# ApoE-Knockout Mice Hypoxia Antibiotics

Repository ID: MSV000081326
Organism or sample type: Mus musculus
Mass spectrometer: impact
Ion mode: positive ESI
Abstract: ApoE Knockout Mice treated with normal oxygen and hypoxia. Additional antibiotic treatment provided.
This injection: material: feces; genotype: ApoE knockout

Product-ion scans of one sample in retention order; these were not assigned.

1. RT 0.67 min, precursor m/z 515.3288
mz[101.0696] = 0.19 / mz[175.1214] = 0.37 / mz[185.1651] = 0.19 / mz[213.1581] = 0.26 / mz[225.1219] = 0.20 / mz[269.1257] = 0.32 / mz[286.1473] = 0.23 / mz[303.1764] = 0.27 / mz[399.2368] = 0.20 / mz[515.3259] = 1.00

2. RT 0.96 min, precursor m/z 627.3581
mz[175.1193] = 0.33 / mz[340.1570] = 0.13 / mz[401.1871] = 0.13 / mz[407.2285] = 0.13 / mz[542.0116] = 0.19 / mz[610.3221] = 0.13 / mz[611.3399] = 0.13 / mz[624.0349] = 0.52 / mz[625.0315] = 0.16 / mz[627.3549] = 1.00

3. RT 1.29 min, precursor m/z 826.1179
mz[146.0594] = 0.11 / mz[170.0638] = 0.05 / mz[188.0715] = 0.50 / mz[189.0751] = 0.09 / mz[205.0973] = 0.20 / mz[539.9929] = 0.09 / mz[558.0057] = 0.05 / mz[621.9342] = 0.05 / mz[622.0273] = 1.00 / mz[623.0285] = 0.11

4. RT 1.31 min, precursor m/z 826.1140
mz[146.0578] = 0.11 / mz[188.0708] = 0.43 / mz[205.0955] = 0.22 / mz[206.0934] = 0.10 / mz[301.0528] = 0.06 / mz[392.1721] = 0.06 / mz[540.0063] = 0.06 / mz[622.0286] = 1.00 / mz[623.0328] = 0.13 / mz[711.6103] = 0.06

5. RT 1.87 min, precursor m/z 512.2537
mz[129.1016] = 0.29 / mz[142.1217] = 0.12 / mz[143.1189] = 0.08 / mz[147.0742] = 0.10 / mz[187.1439] = 1.00 / mz[188.1465] = 0.13 / mz[226.1185] = 0.20 / mz[244.1305] = 0.13 / mz[263.1401] = 0.19 / mz[419.1402] = 0.08

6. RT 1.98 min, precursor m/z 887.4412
mz[200.1398] = 0.84 / mz[228.1339] = 0.46 / mz[258.1099] = 0.75 / mz[339.1675] = 0.53 / mz[371.1901] = 0.49 / mz[444.1743] = 0.47 / mz[468.2149] = 0.62 / mz[572.2324] = 0.55 / mz[756.3586] = 0.51 / mz[887.4454] = 1.00

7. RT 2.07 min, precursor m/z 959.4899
mz[216.0991] = 0.13 / mz[228.1341] = 0.10 / mz[229.1160] = 0.13 / mz[234.1220] = 0.09 / mz[246.1447] = 0.12 / mz[295.1389] = 0.14 / mz[313.1498] = 0.18 / mz[333.1750] = 0.11 / mz[430.2288] = 1.00 / mz[431.2305] = 0.22

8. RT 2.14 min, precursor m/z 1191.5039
mz[337.2551] = 0.10 / mz[462.2661] = 1.00 / mz[463.2702] = 0.28 / mz[480.2775] = 0.64 / mz[481.2816] = 0.19 / mz[498.2872] = 0.43 / mz[499.2891] = 0.12 / mz[516.2984] = 0.13 / mz[1013.5816] = 0.12 / mz[1031.5862] = 0.10

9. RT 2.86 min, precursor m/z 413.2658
mz[119.0840] = 0.13 / mz[131.0463] = 0.16 / mz[149.1338] = 0.16 / mz[159.1167] = 0.15 / mz[173.1287] = 0.15 / mz[180.0992] = 0.15 / mz[254.2016] = 0.17 / mz[334.2361] = 0.15 / mz[350.2769] = 0.21 / mz[413.2632] = 1.00

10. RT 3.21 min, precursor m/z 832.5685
mz[155.0093] = 0.05 / mz[216.0632] = 0.06 / mz[268.2628] = 0.08 / mz[299.2574] = 1.00 / mz[300.2601] = 0.21 / mz[379.2239] = 0.07 / mz[422.2647] = 0.24 / mz[423.2702] = 0.05 / mz[440.2755] = 0.63 / mz[441.2797] = 0.13

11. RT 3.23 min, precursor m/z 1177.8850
mz[339.2677] = 0.07 / mz[357.2785] = 1.00 / mz[358.2810] = 0.28 / mz[359.2866] = 0.04 / mz[373.2728] = 0.02 / mz[375.2884] = 0.14 / mz[376.2923] = 0.04 / mz[393.2984] = 0.03 / mz[785.5919] = 0.12 / mz[786.5938] = 0.06

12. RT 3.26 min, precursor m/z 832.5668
mz[155.0094] = 0.12 / mz[216.0625] = 0.07 / mz[268.2623] = 0.06 / mz[299.2569] = 1.00 / mz[300.2591] = 0.24 / mz[379.2236] = 0.07 / mz[422.2670] = 0.24 / mz[423.2701] = 0.08 / mz[440.2762] = 0.64 / mz[441.2757] = 0.13

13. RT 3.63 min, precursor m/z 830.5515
mz[104.1061] = 0.45 / mz[105.1059] = 0.03 / mz[313.2704] = 0.05 / mz[459.1250] = 0.04 / mz[459.2479] = 0.82 / mz[460.2517] = 0.19 / mz[461.2518] = 0.04 / mz[518.3220] = 1.00 / mz[519.3257] = 0.31 / mz[520.3251] = 0.08

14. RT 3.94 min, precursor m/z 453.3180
mz[109.1001] = 0.11 / mz[115.0362] = 0.16 / mz[119.0848] = 0.11 / mz[121.0996] = 0.14 / mz[149.0959] = 0.11 / mz[173.1318] = 0.13 / mz[185.1322] = 0.20 / mz[201.1649] = 0.13 / mz[233.1550] = 0.16 / mz[453.3172] = 1.00

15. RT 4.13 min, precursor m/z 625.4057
mz[393.9687] = 0.03 / mz[413.9790] = 0.03 / mz[455.9869] = 0.04 / mz[475.9922] = 0.05 / mz[477.9917] = 0.09 / mz[540.0071] = 0.15 / mz[541.0076] = 0.05 / mz[558.0161] = 0.06 / mz[622.0280] = 1.00 / mz[623.0306] = 0.35

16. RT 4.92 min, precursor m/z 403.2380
mz[174.0908] = 0.44 / mz[188.1062] = 1.00 / mz[202.1225] = 0.56 / mz[213.1127] = 0.48 / mz[228.1366] = 0.88 / mz[373.1884] = 0.90 / mz[374.1915] = 0.29 / mz[387.2071] = 0.30 / mz[388.2115] = 0.25 / mz[403.2383] = 0.51

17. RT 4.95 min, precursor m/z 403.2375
mz[173.0829] = 0.32 / mz[174.0899] = 0.71 / mz[188.1063] = 1.00 / mz[202.1225] = 0.67 / mz[213.1150] = 0.36 / mz[228.1378] = 0.68 / mz[345.1601] = 0.27 / mz[373.1922] = 0.92 / mz[374.1927] = 0.31 / mz[403.2373] = 0.32

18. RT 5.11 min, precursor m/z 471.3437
mz[102.0901] = 0.06 / mz[119.0646] = 0.06 / mz[151.0701] = 0.11 / mz[156.0086] = 0.06 / mz[173.0635] = 0.06 / mz[311.3004] = 0.10 / mz[321.2766] = 0.13 / mz[322.2751] = 0.08 / mz[456.2751] = 0.08 / mz[471.3447] = 1.00

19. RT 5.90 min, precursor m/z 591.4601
mz[93.0712] = 0.03 / mz[254.1533] = 0.03 / mz[262.1165] = 0.03 / mz[263.9930] = 0.03 / mz[293.2086] = 0.41 / mz[294.2083] = 0.04 / mz[321.2389] = 0.31 / mz[322.2477] = 0.08 / mz[547.2733] = 0.03 / mz[591.4581] = 1.00

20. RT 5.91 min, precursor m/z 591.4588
mz[184.0714] = 0.04 / mz[254.2835] = 0.03 / mz[293.1563] = 0.04 / mz[293.2083] = 0.19 / mz[294.0901] = 0.03 / mz[294.2089] = 0.05 / mz[321.2390] = 0.37 / mz[322.2448] = 0.04 / mz[533.2617] = 0.05 / mz[591.4583] = 1.00

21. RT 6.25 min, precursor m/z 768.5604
mz[146.9802] = 0.42 / mz[164.9916] = 0.10 / mz[184.0733] = 1.00 / mz[185.0781] = 0.07 / mz[510.4833] = 0.06 / mz[571.4647] = 0.06 / mz[583.4655] = 0.06 / mz[585.4928] = 0.09 / mz[707.4603] = 0.06 / mz[766.5523] = 0.06

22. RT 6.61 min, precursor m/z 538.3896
mz[202.1212] = 0.12 / mz[228.1360] = 0.19 / mz[230.1525] = 0.20 / mz[258.1841] = 1.00 / mz[259.1888] = 0.41 / mz[282.2763] = 0.13 / mz[286.2163] = 0.15 / mz[372.2511] = 0.29 / mz[400.2823] = 0.95 / mz[401.2857] = 0.37

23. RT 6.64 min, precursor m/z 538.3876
mz[202.1147] = 0.15 / mz[212.1390] = 0.12 / mz[230.1470] = 0.17 / mz[258.1850] = 1.00 / mz[259.1894] = 0.16 / mz[282.2784] = 0.14 / mz[372.2501] = 0.16 / mz[400.2827] = 0.43 / mz[401.2752] = 0.15 / mz[536.5837] = 0.12

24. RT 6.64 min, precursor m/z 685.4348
mz[175.1288] = 0.08 / mz[252.2585] = 0.08 / mz[282.2793] = 0.09 / mz[283.2838] = 0.10 / mz[343.1009] = 0.09 / mz[552.3241] = 0.08 / mz[553.3331] = 0.10 / mz[610.4006] = 0.08 / mz[664.6196] = 0.08 / mz[685.4373] = 1.00

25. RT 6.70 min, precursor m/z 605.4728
mz[104.1101] = 0.07 / mz[184.0737] = 0.10 / mz[202.0823] = 0.08 / mz[307.2235] = 0.36 / mz[308.2220] = 0.13 / mz[321.2372] = 0.25 / mz[322.2429] = 0.17 / mz[364.1672] = 0.08 / mz[564.3334] = 0.07 / mz[605.4730] = 1.00

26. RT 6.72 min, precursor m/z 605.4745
mz[105.1122] = 0.03 / mz[185.8856] = 0.02 / mz[254.1342] = 0.02 / mz[307.2213] = 0.29 / mz[308.2245] = 0.05 / mz[309.2269] = 0.04 / mz[321.2389] = 0.19 / mz[322.2435] = 0.03 / mz[603.3962] = 0.02 / mz[605.4741] = 1.00

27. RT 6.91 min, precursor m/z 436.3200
mz[217.1451] = 0.11 / mz[308.1664] = 0.09 / mz[324.1954] = 0.09 / mz[336.1949] = 0.28 / mz[337.1995] = 0.10 / mz[364.2262] = 1.00 / mz[365.2294] = 0.38 / mz[380.2570] = 0.36 / mz[381.2599] = 0.13 / mz[436.3203] = 0.17

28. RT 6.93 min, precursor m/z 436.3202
mz[188.1055] = 0.18 / mz[217.1459] = 0.24 / mz[308.1621] = 0.11 / mz[324.1963] = 0.09 / mz[336.1941] = 0.34 / mz[364.2267] = 1.00 / mz[365.2293] = 0.39 / mz[380.2576] = 0.61 / mz[381.2602] = 0.14 / mz[436.3199] = 0.23

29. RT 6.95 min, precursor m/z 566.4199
mz[228.1391] = 0.15 / mz[230.1550] = 0.13 / mz[243.1605] = 0.07 / mz[270.1884] = 0.08 / mz[286.2163] = 1.00 / mz[287.2178] = 0.32 / mz[384.2464] = 0.08 / mz[400.2862] = 0.69 / mz[401.2857] = 0.19 / mz[402.2892] = 0.09

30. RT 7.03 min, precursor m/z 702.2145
mz[167.0565] = 0.25 / mz[184.0733] = 1.00 / mz[223.0633] = 0.54 / mz[225.0432] = 0.46 / mz[285.0050] = 0.25 / mz[299.0615] = 0.70 / mz[300.0667] = 0.29 / mz[355.0701] = 0.66 / mz[356.0698] = 0.25 / mz[359.0263] = 0.49

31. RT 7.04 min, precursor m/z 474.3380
mz[148.0755] = 0.12 / mz[153.1267] = 0.10 / mz[268.1694] = 0.49 / mz[269.1717] = 0.13 / mz[309.1992] = 0.11 / mz[323.2262] = 0.13 / mz[338.2081] = 0.12 / mz[418.2720] = 0.40 / mz[419.2788] = 0.19 / mz[474.3354] = 1.00

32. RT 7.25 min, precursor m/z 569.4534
mz[173.1264] = 0.05 / mz[203.1432] = 0.11 / mz[219.1738] = 1.00 / mz[220.1770] = 0.18 / mz[264.2694] = 0.06 / mz[265.2718] = 0.05 / mz[282.2773] = 0.09 / mz[284.2919] = 0.05 / mz[292.2932] = 0.06 / mz[301.2992] = 0.09

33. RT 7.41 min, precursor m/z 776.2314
mz[223.0644] = 0.70 / mz[285.0065] = 0.23 / mz[299.0585] = 0.74 / mz[303.0176] = 0.35 / mz[341.0168] = 0.24 / mz[355.0678] = 1.00 / mz[356.0714] = 0.44 / mz[359.0282] = 0.72 / mz[371.1043] = 0.32 / mz[373.0868] = 0.40

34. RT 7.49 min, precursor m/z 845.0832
mz[166.0702] = 0.11 / mz[233.1732] = 0.21 / mz[389.2523] = 0.11 / mz[448.2867] = 0.23 / mz[505.3288] = 0.17 / mz[563.3790] = 0.16 / mz[622.4237] = 0.13 / mz[679.4488] = 0.21 / mz[795.5473] = 0.20 / mz[845.0825] = 1.00

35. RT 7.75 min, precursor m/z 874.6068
mz[117.0922] = 0.35 / mz[389.2528] = 0.37 / mz[447.2975] = 0.36 / mz[448.2906] = 0.21 / mz[505.3386] = 0.23 / mz[563.3715] = 0.47 / mz[621.4188] = 0.35 / mz[622.3998] = 0.23 / mz[853.6011] = 0.32 / mz[874.6033] = 1.00

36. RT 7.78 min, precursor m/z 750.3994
mz[145.0430] = 0.11 / mz[165.0710] = 0.12 / mz[184.0698] = 0.18 / mz[387.2332] = 0.11 / mz[402.1974] = 0.12 / mz[709.3800] = 1.00 / mz[710.2686] = 0.12 / mz[710.3842] = 0.53 / mz[711.3804] = 0.49 / mz[712.3880] = 0.20

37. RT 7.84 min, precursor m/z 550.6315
mz[268.2995] = 0.12 / mz[283.2437] = 0.08 / mz[284.2995] = 0.07 / mz[298.3479] = 0.10 / mz[550.6276] = 1.00

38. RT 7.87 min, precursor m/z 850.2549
mz[223.0628] = 0.26 / mz[225.0450] = 0.25 / mz[299.0613] = 0.40 / mz[300.0620] = 0.24 / mz[355.0693] = 1.00 / mz[356.0683] = 0.45 / mz[357.0643] = 0.22 / mz[359.0288] = 0.46 / mz[373.0822] = 0.37 / mz[429.0902] = 0.34

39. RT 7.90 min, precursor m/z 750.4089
mz[95.0839] = 0.09 / mz[106.0290] = 0.08 / mz[107.0526] = 0.09 / mz[387.2235] = 0.09 / mz[563.3740] = 0.12 / mz[709.3795] = 1.00 / mz[710.3845] = 0.39 / mz[711.3812] = 0.62 / mz[712.3394] = 0.16 / mz[712.3835] = 0.19
